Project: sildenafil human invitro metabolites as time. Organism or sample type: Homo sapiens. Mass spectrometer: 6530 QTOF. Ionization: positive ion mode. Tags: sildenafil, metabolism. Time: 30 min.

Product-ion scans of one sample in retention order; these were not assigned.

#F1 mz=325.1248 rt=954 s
202.9066|999; 174.8802|281; 115.0343|227; 105.0314|223; 117.0661|208; 160.8963|205
156.9571|182; 196.1245|171; 189.8723|142; 211.0895|126

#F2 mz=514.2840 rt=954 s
100.0462|999; 206.0286|370; 101.0498|293; 117.0527|283; 285.8329|264; 134.0813|261
389.7661|210; 268.1032|209; 387.9287|185; 136.0647|148

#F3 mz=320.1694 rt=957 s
100.0473|999; 202.9108|450; 184.8946|348; 216.8626|319; 153.9119|288; 125.0548|287
232.8629|220; 142.0779|161; 244.8737|117; 220.9053|113

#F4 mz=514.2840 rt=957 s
100.0458|999; 233.9458|382; 174.0881|307; 128.8637|250; 391.7707|244; 365.7502|214
206.9916|200; 286.7846|200; 208.1211|193; 358.8230|168

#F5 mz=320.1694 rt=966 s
100.0469|999; 101.0440|891; 202.9175|775; 163.8794|620; 144.9104|573; 158.8970|507
132.8931|409; 118.0843|387; 215.8673|353; 280.1317|239

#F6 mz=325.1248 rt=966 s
202.9108|999; 121.9980|513; 223.8900|347; 104.9480|315; 154.8625|241; 220.9051|177
222.8587|166; 118.9955|160; 162.8992|152; 105.0370|141

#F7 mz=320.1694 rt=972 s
100.0470|999; 201.9095|210; 214.8544|208; 158.8975|205; 204.9511|199; 184.8990|188
133.0854|153; 100.1241|118; 168.8973|117; 163.9993|108

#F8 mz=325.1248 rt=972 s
121.0283|999; 202.8943|518; 204.8243|349; 138.9067|334; 132.9049|329; 149.0172|309
159.0413|263; 213.0878|190; 133.0834|165; 220.8699|159

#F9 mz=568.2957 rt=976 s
100.0459|999; 171.0671|555; 125.0515|334; 146.0865|312; 270.8642|267; 228.9304|246
389.7706|229; 367.7912|201; 499.6653|174; 513.1678|172

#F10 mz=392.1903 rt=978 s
136.0607|999; 292.8353|432; 200.8929|366; 136.9324|344; 136.0925|341; 216.8986|317
198.8830|260; 238.8827|232; 284.0165|218; 239.0537|195

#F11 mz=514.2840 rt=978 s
100.0467|999; 360.0845|404; 113.0525|379; 367.7793|359; 496.8208|313; 456.1723|297
309.7825|259; 294.9442|206; 199.1469|194; 309.8231|172

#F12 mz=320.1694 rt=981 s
100.0477|999; 202.9090|252; 119.9380|164; 102.9169|145; 101.0454|142; 120.9961|94
184.8998|73; 249.7891|72; 135.0926|69; 108.0456|64

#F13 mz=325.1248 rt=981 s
202.9040|999; 180.0206|468; 164.8684|421; 126.0849|338; 160.8829|335; 100.0476|323
224.1509|300; 180.9706|236; 242.0814|206; 128.8657|181

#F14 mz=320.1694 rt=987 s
100.0469|999; 202.9045|218; 151.8908|148; 163.0482|126; 122.9409|126; 235.8173|125
188.1048|109; 190.0791|105; 115.0494|104; 134.8919|96

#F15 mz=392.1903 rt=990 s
136.0580|999; 265.0902|626; 216.9019|280; 101.0440|261; 136.9330|253; 266.2610|225
175.0596|221; 222.0659|209; 303.9788|192; 150.0469|183

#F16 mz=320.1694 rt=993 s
100.0460|999; 202.9071|846; 184.8945|507; 163.0331|415; 152.9981|264; 220.9195|221
170.9703|184; 288.7881|182; 143.0349|162; 173.8865|159

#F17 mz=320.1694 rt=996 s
125.0588|999; 100.0439|981; 202.9032|780; 111.0404|592; 159.8929|512; 140.9550|343
174.0640|287; 264.8591|260; 206.8755|198; 145.0890|159

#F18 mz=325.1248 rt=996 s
109.0456|999; 286.7967|560; 170.0987|453; 123.0749|405; 194.8760|364; 248.0753|277
220.9254|271; 113.8863|222; 170.8620|166; 200.9129|148

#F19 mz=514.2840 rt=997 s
100.0449|999; 117.0524|291; 334.8214|282; 123.0578|248; 161.0758|131; 217.0760|122
298.8290|122; 214.9436|94; 327.0635|77; 232.9878|71

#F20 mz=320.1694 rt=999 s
100.0474|999; 224.1348|430; 184.8896|260; 215.8597|252; 147.0704|252; 125.0624|245
138.9656|204; 128.9443|135; 140.9173|135; 118.0848|114

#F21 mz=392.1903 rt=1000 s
100.0474|999; 136.9259|364; 271.8264|322; 120.0365|296; 179.0233|289; 155.0311|283
100.0800|272; 119.0351|247; 136.0705|210; 176.9860|205

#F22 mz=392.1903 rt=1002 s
119.0327|999; 171.1112|981; 100.0492|753; 136.0569|678; 203.0826|636; 150.0556|514
298.9201|494; 286.7886|377; 126.0509|315; 216.8885|305

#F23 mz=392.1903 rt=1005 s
100.0451|999; 136.0625|260; 318.8272|157; 192.0769|155; 186.1321|141; 180.9084|133
240.8480|132; 215.0740|130; 108.9976|119; 229.8591|104

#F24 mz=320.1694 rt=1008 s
100.0506|999; 202.8985|341; 182.9071|280; 152.9017|274; 156.8652|184; 102.0590|177
174.1353|177; 160.9124|164; 156.9529|160; 220.9227|116

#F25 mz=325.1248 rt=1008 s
109.0440|999; 110.0441|340; 235.0657|230; 220.0679|217; 247.0750|197; 160.8871|196
118.0598|192; 227.0681|173; 123.0181|172; 216.0849|151

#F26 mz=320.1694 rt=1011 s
100.0466|999; 292.0691|756; 177.0526|726; 101.0448|665; 125.0571|595; 202.9097|553
147.0887|464; 120.9586|390; 182.9101|332; 100.9495|313

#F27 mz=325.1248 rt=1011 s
109.0433|999; 116.0469|729; 220.9113|427; 202.9030|425; 166.0619|411; 247.0748|372
110.0471|355; 136.8675|345; 206.1059|314; 177.0912|306

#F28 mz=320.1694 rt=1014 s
100.0484|999; 157.9600|423; 135.0388|327; 125.0546|294; 202.9123|281; 121.0676|238
302.2513|220; 145.0181|134; 130.9527|132; 136.9283|127

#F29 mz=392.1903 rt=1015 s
100.0469|999; 137.0621|367; 109.0944|212; 292.8500|204; 167.0773|177; 136.0562|162
185.8713|110; 139.0760|105; 108.0390|103; 158.0964|95

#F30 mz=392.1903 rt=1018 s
100.0467|999; 202.8993|694; 232.0759|692; 297.9689|345; 243.0210|329; 190.8682|215
138.9115|213; 231.0419|200; 204.0659|196; 112.8930|174

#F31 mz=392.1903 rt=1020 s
100.0489|999; 133.0331|501; 239.8431|407; 145.0291|400; 208.9689|382; 187.8375|354
286.7861|330; 334.1846|323; 137.0607|274; 113.9703|272

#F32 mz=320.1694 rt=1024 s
100.0474|999; 184.9083|417; 214.8523|303; 202.9018|294; 144.9013|267; 310.0654|206
141.0505|173; 256.8177|166; 136.0425|145; 136.9244|140

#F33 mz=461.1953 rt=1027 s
283.1175|999; 284.1210|228; 299.1122|186; 311.1504|148; 312.1523|122; 254.0785|113
255.1156|113; 285.1283|88; 313.1598|58; 282.1124|57

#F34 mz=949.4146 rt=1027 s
475.2108|999; 476.2130|299; 477.2104|101; 100.0995|42; 475.4780|20

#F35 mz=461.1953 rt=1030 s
283.1179|999; 284.1222|222; 311.1487|162; 299.1141|150; 254.0773|128; 312.1556|113
255.1186|102; 282.1096|67; 285.1295|60; 313.1642|57

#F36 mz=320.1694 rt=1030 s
100.0477|999; 136.9249|384; 169.0613|304; 220.9233|300; 119.0540|280; 182.8931|161
286.1321|160; 198.9433|115; 196.8515|98; 112.8714|86

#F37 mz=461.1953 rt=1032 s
283.1179|999; 284.1217|232; 311.1478|152; 299.1120|134; 312.1550|127; 255.1187|121
254.0785|80; 285.1286|72; 282.1118|67; 313.1600|58

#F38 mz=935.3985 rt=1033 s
475.2097|999; 461.1951|575; 476.2112|276; 462.1978|159; 477.2076|85; 463.1986|36
100.0999|36; 311.1534|24

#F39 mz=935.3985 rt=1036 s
475.2094|999; 461.1943|627; 476.2122|312; 462.1967|175; 477.2102|75; 463.1867|49
100.0984|22; 311.1472|22

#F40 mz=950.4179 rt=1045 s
475.2102|999; 476.2122|953; 477.2103|337; 100.0986|57; 478.2105|53

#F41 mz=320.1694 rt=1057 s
100.0493|999; 109.1010|489; 202.9079|363; 185.9428|281; 100.9600|262; 117.0515|216
239.0202|201; 140.9146|175; 220.9079|167; 195.0533|146

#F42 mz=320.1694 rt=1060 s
100.0474|999; 130.8869|271; 122.9445|241; 125.0574|230; 116.0040|168; 103.9494|101
161.9778|96; 220.9156|88; 213.8428|69; 125.0943|45

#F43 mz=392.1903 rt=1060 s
100.0483|999; 226.8692|401; 232.0554|282; 158.0603|238; 280.7088|227; 150.0486|225
292.8480|216; 300.8722|195; 136.0611|182; 290.0952|157

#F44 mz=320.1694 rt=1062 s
100.0447|999; 140.9545|343; 101.0552|278; 114.9419|233; 100.9913|232; 198.9209|228
214.8597|219; 130.8895|160; 306.7704|143; 162.8302|140

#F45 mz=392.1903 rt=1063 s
100.0456|999; 136.0597|999; 135.0046|639; 237.8329|262; 101.0475|256; 281.9943|240
214.8513|237; 159.0656|218; 269.1015|206; 220.9068|183

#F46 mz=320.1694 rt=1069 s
100.0460|999; 146.9816|541; 202.9060|256; 183.9069|245; 108.0373|231; 184.9042|214
203.9026|208; 151.8896|174; 101.0515|173; 116.9631|172

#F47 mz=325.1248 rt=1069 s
151.8956|999; 202.9138|418; 131.9204|372; 227.8743|364; 138.9662|348; 138.0865|228
123.1178|202; 156.8680|181; 177.8626|157; 216.9299|139

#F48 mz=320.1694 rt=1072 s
100.0463|999; 272.1694|220; 192.1076|176; 171.0691|155; 222.8429|153; 184.9261|130
123.0819|115; 218.8557|87; 198.0804|77; 134.0932|69

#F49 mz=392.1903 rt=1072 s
150.0517|999; 100.0445|930; 136.9234|731; 200.9398|402; 180.9970|373; 120.0375|336
136.0621|287; 130.0640|283; 128.9760|281; 298.0575|259

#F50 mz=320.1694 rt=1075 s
100.0450|999; 101.0450|305; 160.8927|266; 156.8936|254; 248.8061|154; 132.9176|154
136.9262|151; 202.9122|151; 109.1003|131; 171.0552|122

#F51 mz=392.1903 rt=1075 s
100.0452|999; 130.0658|551; 160.9075|453; 136.9180|367; 219.0654|362; 302.7873|362
214.8551|360; 305.9697|358; 198.8842|237; 108.0453|224

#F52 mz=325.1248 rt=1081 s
202.9049|999; 104.0485|890; 177.9002|386; 172.8605|371; 164.8648|180; 191.0229|156
192.8739|146; 224.8848|131; 182.9345|128; 109.0407|90

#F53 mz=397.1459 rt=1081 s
136.0565|999; 168.1134|498; 262.8733|432; 230.8974|304; 123.0624|261; 152.9564|217
184.8840|196; 122.1502|192; 328.8781|171; 168.1734|158

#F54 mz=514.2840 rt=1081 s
117.0545|999; 356.0882|690; 225.0553|446; 346.7777|349; 161.0673|295; 306.8583|286
123.0503|283; 214.8615|196; 504.2417|187; 215.1256|181

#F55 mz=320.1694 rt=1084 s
100.0458|999; 220.9153|260; 202.0808|221; 184.8961|155; 147.9084|143; 218.8733|98
200.9004|96; 159.9155|89; 100.9496|86; 211.1044|68

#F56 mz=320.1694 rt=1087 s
100.0450|999; 202.9076|748; 125.0529|560; 114.9891|428; 101.0587|324; 152.8944|293
156.8859|208; 182.9063|195; 203.9459|174; 201.0348|158

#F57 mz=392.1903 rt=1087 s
100.0482|999; 101.0449|344; 216.8476|289; 128.8746|270; 109.0521|229; 130.9172|141
108.0410|135; 216.9146|122; 150.0557|109; 232.8591|105

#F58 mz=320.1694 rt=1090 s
100.0492|999; 188.9708|603; 128.8914|334; 119.0775|225; 143.0283|203; 218.9615|172
220.9131|172; 104.9357|163; 206.9871|147; 135.0461|132

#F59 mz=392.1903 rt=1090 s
100.0460|999; 173.0388|529; 274.8287|365; 136.9332|340; 136.0631|324; 232.8752|292
165.0675|255; 125.0682|248; 120.0362|198; 167.0762|174

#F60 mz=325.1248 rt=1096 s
104.0466|999; 202.9066|939; 192.8775|459; 199.0987|368; 227.8827|318; 102.9478|239
321.2533|218; 291.8180|193; 232.8810|185; 175.8905|145

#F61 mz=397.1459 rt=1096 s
178.0261|999; 175.0750|475; 206.0652|337; 311.8210|329; 260.8423|278; 150.0356|277
204.0834|258; 262.8765|231; 172.1155|224; 123.0550|218

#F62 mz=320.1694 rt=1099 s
100.0455|999; 202.9087|783; 125.0550|497; 220.9209|367; 109.0261|320; 219.0750|287
186.8975|277; 141.8828|237; 158.9486|210; 123.0913|195

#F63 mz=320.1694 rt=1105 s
100.0463|999; 202.9085|431; 190.9113|279; 215.8599|211; 114.9454|205; 125.0606|187
101.0468|177; 142.9603|120; 105.0665|112; 144.9097|110

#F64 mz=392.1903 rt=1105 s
100.0471|999; 136.0602|669; 101.0497|553; 218.9243|328; 161.9969|191; 232.8677|153
260.8178|138; 196.8674|134; 181.9169|113; 214.8707|113

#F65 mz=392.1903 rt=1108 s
100.0455|999; 152.8983|215; 316.8092|206; 341.1591|189; 136.0584|156; 198.9375|122
144.9665|115; 214.8553|110; 217.0348|106; 123.0594|101

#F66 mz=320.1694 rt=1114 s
100.0440|999; 202.9100|776; 125.0591|470; 190.9662|435; 249.0882|345; 193.8314|307
101.0579|289; 152.8952|275; 262.8966|264; 213.8468|228

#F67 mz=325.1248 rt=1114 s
202.9035|999; 116.9446|712; 117.0681|597; 214.8565|373; 182.8957|351; 161.0129|308
180.8653|297; 140.9461|252; 150.9123|205; 128.8762|188

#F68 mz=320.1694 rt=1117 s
100.0482|999; 101.0476|605; 129.8787|450; 214.8525|397; 214.8874|313; 133.0992|212
132.8946|202; 200.9212|185; 128.9228|163; 150.0660|152

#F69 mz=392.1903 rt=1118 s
100.0476|999; 100.9875|496; 258.8680|254; 161.0569|220; 152.0587|153; 270.9738|114
174.0676|109; 240.8547|102; 214.8626|102; 191.1411|95

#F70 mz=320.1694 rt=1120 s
100.0450|999; 215.8620|347; 202.9074|318; 212.8559|210; 220.9206|130; 121.1012|127
153.0092|118; 161.0985|118; 111.8660|105; 101.0462|97

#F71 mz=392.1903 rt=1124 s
100.0441|999; 108.0299|256; 140.9117|255; 190.9337|199; 210.8718|153; 220.9224|119
184.9236|116; 274.8843|108; 316.8355|107; 192.8364|96

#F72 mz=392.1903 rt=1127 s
100.0457|999; 136.0574|428; 109.0451|274; 215.8583|226; 152.9019|216; 150.0545|216
170.9309|207; 137.0601|200; 269.7975|190; 278.8568|186

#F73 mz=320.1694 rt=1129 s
125.0601|999; 100.0469|689; 220.9246|535; 200.9311|309; 212.8570|273; 136.9262|268
184.8924|204; 148.8910|128; 128.8731|96; 200.9815|85

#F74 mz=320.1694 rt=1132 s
100.0459|999; 202.9109|746; 184.8822|384; 103.9545|260; 101.0426|218; 116.9183|216
196.9883|199; 214.8638|152; 143.0397|104; 263.8182|96

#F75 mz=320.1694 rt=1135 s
100.0458|999; 202.9045|284; 171.0252|113; 116.9913|82; 174.9435|70; 262.7645|50
215.8650|47; 125.0546|44; 183.9113|32; 123.1313|31

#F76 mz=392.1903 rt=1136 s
100.0474|999; 147.0600|405; 136.0585|250; 276.8321|206; 117.0536|176; 332.7869|164
136.9238|164; 221.8293|157; 122.0603|154; 179.9390|135

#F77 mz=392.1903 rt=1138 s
100.0478|999; 108.0401|199; 107.0647|189; 117.8956|187; 171.0575|175; 160.9264|161
274.8918|137; 292.1246|132; 200.9286|132; 140.9196|108

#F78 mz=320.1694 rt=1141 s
100.0466|999; 202.9081|587; 159.8931|584; 219.9418|516; 157.0288|474; 136.9216|423
145.0500|370; 194.9145|349; 102.0459|304; 111.0792|293

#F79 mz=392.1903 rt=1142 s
100.0446|999; 366.1021|314; 250.9438|181; 150.0578|173; 118.9192|157; 112.9862|156
134.8892|151; 289.8005|149; 136.9201|115; 186.8984|115

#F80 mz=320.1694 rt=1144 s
100.0469|999; 152.9485|522; 125.0525|239; 110.9759|190; 122.9434|103; 274.8382|95
101.0623|70; 152.9017|70; 159.8975|69; 203.1740|68

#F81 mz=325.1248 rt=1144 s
202.9047|999; 115.0194|416; 168.8681|379; 149.0051|351; 250.8911|258; 220.9200|213
149.0951|205; 177.0521|194; 166.0828|166; 140.9533|157

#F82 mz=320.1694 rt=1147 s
100.0430|999; 113.8972|240; 109.0625|213; 101.0546|184; 202.9072|161; 134.8895|121
146.9219|98; 125.0596|88; 130.9893|86; 128.9424|85

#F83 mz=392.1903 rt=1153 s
100.0464|999; 136.0573|459; 136.9260|393; 133.0609|389; 198.9339|350; 286.7661|322
214.8463|312; 162.9030|290; 224.8959|259; 117.0519|206

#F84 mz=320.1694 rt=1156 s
100.0485|999; 202.9015|719; 159.9234|240; 144.9129|222; 107.0807|176; 263.8357|168
169.8978|157; 152.0679|128; 154.8920|126; 188.9210|106

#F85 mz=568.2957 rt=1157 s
100.0467|999; 125.0529|456; 234.8988|402; 162.8794|391; 345.8093|364; 283.1117|290
127.0355|253; 339.1316|178; 111.1018|169; 402.8094|161

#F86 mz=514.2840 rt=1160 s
100.0467|999; 117.0486|758; 416.7470|290; 324.7763|276; 251.0941|227; 360.1556|183
242.7945|174; 375.7710|139; 255.1001|133; 378.7847|109

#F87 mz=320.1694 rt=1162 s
100.0463|999; 216.8510|616; 202.9045|416; 121.0830|409; 125.0007|360; 220.9214|346
173.9314|313; 278.7933|293; 101.0946|264; 122.9132|212

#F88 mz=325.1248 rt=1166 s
202.9028|999; 133.0691|654; 147.8422|485; 109.0954|411; 100.0442|369; 148.9200|337
105.0724|310; 144.8670|248; 124.9644|192; 124.0853|161

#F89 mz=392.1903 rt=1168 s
100.0476|999; 274.8340|157; 288.7871|123; 101.0756|114; 269.0238|114; 136.0613|110
287.8209|108; 218.8710|98; 136.9199|77; 241.8421|71

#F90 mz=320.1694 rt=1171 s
100.0475|999; 101.0425|196; 184.8942|158; 195.1051|104; 188.9147|83; 204.9257|75
233.0478|72; 274.8356|69; 215.8569|60; 148.0769|59

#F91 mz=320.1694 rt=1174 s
100.0486|999; 125.0620|646; 119.0779|250; 130.9039|211; 158.8968|189; 103.0336|178
134.0881|177; 202.0698|149; 269.0369|116; 171.0691|112

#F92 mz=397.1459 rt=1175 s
136.0627|999; 138.0914|882; 220.1166|633; 189.8583|552; 154.9978|375; 325.1037|309
145.0920|198; 325.1702|160; 203.8935|147; 216.2575|133

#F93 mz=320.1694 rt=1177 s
100.0455|999; 103.0002|280; 101.0506|274; 112.9830|265; 202.9074|207; 100.9703|194
259.1289|171; 100.9901|121; 178.0655|89; 125.0587|86

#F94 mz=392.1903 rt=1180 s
100.0478|999; 119.0321|225; 269.8001|186; 108.0375|173; 218.8499|166; 188.8367|141
176.0829|136; 200.8672|115; 361.8195|107; 136.0568|104

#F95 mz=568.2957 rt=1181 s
100.0488|999; 410.7701|450; 195.0617|329; 143.0695|278; 239.0843|274; 171.0674|262
345.7901|258; 388.7196|206; 110.0716|190; 511.2064|159

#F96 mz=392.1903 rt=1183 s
100.0465|999; 136.0593|702; 198.8817|272; 109.0435|134; 293.8315|125; 236.8573|122
274.8328|85; 261.0364|81; 293.1550|76; 285.6837|72

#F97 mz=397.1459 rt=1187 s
325.1208|999; 154.0839|677; 115.0671|495; 172.1006|368; 151.9419|357; 276.8208|353
190.9193|308; 230.9236|213; 120.9954|161; 164.8705|159

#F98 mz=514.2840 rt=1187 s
100.0472|999; 161.0796|781; 158.0910|654; 298.1172|438; 117.0506|372; 129.0979|356
162.0300|311; 204.7937|210; 425.2172|170; 240.1463|161

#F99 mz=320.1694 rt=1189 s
100.0466|999; 184.0890|458; 202.9032|446; 120.9535|339; 201.0927|322; 122.9629|231
125.0645|206; 202.1530|170; 134.9369|166; 131.0813|162

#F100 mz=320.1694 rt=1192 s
100.0467|999; 153.0636|400; 160.8319|363; 197.8504|335; 132.8639|298; 172.8633|284
202.8978|272; 142.8901|267; 144.9104|141; 101.0671|122

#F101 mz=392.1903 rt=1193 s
100.0465|999; 232.8598|548; 136.0594|394; 180.9624|213; 101.0469|208; 358.2304|195
220.8468|158; 147.0865|139; 214.9383|125; 124.0607|114

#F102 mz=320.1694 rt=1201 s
100.0472|999; 123.0707|370; 125.0586|314; 144.9286|280; 160.9035|266; 129.9560|235
101.0427|211; 202.9145|202; 246.9073|156; 152.8925|111

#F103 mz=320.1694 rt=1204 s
231.0716|999; 100.0441|529; 118.9164|431; 194.9559|421; 171.0561|349; 143.0811|328
100.9676|320; 202.9107|296; 178.0908|283; 101.0595|264

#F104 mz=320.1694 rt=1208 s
100.0464|999; 101.0516|244; 143.0296|224; 125.0614|204; 202.9079|179; 113.9615|152
111.8897|141; 141.9115|124; 203.0256|124; 140.9479|85

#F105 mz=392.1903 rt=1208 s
100.0457|999; 125.0553|490; 119.9736|473; 214.8567|430; 215.8562|337; 136.0683|318
135.9793|284; 222.9390|257; 105.0790|194; 188.0506|160

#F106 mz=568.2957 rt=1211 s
100.0460|999; 174.0918|430; 308.0547|370; 363.8227|258; 143.0615|221; 357.0968|163
144.0823|145; 403.9081|126; 409.1334|105; 125.0587|104

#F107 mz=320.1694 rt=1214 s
100.0484|999; 150.9006|228; 152.8940|223; 154.9667|209; 107.0817|181; 182.9121|165
121.9476|162; 184.8885|157; 202.9157|149; 125.0642|134

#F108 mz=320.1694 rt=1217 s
100.0455|999; 148.8971|425; 125.0625|391; 101.9735|373; 140.9110|245; 256.8246|225
101.0467|148; 156.9429|143; 202.9019|143; 126.0964|139

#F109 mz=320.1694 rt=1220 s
100.0461|999; 202.9093|799; 143.0807|568; 145.1011|424; 130.8818|381; 196.8574|355
184.9057|337; 158.8946|328; 156.8848|317; 206.8367|314

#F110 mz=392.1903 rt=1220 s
100.0469|999; 125.0655|358; 264.8731|337; 121.0413|206; 196.8844|184; 166.0723|148
182.8996|142; 171.0201|115; 108.0413|96; 170.9179|85

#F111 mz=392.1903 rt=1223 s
100.0473|999; 121.0612|307; 299.9326|307; 198.8792|297; 101.0472|262; 233.8618|245
193.8580|212; 118.9177|199; 168.9126|158; 273.2780|148

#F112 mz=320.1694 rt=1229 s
100.0476|999; 202.9060|757; 125.0624|519; 134.8914|409; 175.9906|372; 115.0545|348
140.9450|318; 101.0619|283; 139.1114|239; 126.0622|209

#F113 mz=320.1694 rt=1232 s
100.0449|999; 116.0476|197; 187.8711|182; 101.0541|171; 134.9038|157; 190.8679|115
232.8860|97; 125.0582|81; 202.9059|76; 182.9148|60

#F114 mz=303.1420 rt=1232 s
231.0824|999; 126.9776|237; 231.2619|163; 134.8898|160; 140.9558|159; 100.9626|130
131.0032|129; 158.0280|127; 174.9519|125; 156.9656|115

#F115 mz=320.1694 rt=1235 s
100.0472|999; 202.9000|283; 160.0116|265; 125.0564|171; 156.8983|132; 198.8828|117
127.0420|101; 125.0794|72; 161.1331|72; 131.0203|58

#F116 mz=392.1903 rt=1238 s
100.0471|999; 283.1151|457; 101.0241|382; 228.8669|361; 256.0916|300; 164.9202|279
126.0880|279; 109.0736|272; 269.0897|265; 136.0596|255

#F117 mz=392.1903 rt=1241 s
136.0554|999; 100.0507|697; 255.0855|385; 255.1234|375; 211.8602|322; 335.0760|245
236.0632|232; 299.1178|222; 206.8196|201; 301.1122|191

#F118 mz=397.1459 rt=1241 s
181.8615|999; 121.0607|719; 259.8045|484; 250.8237|460; 252.8611|403; 135.8971|390
280.1122|368; 255.1231|357; 190.0324|293; 115.0753|282
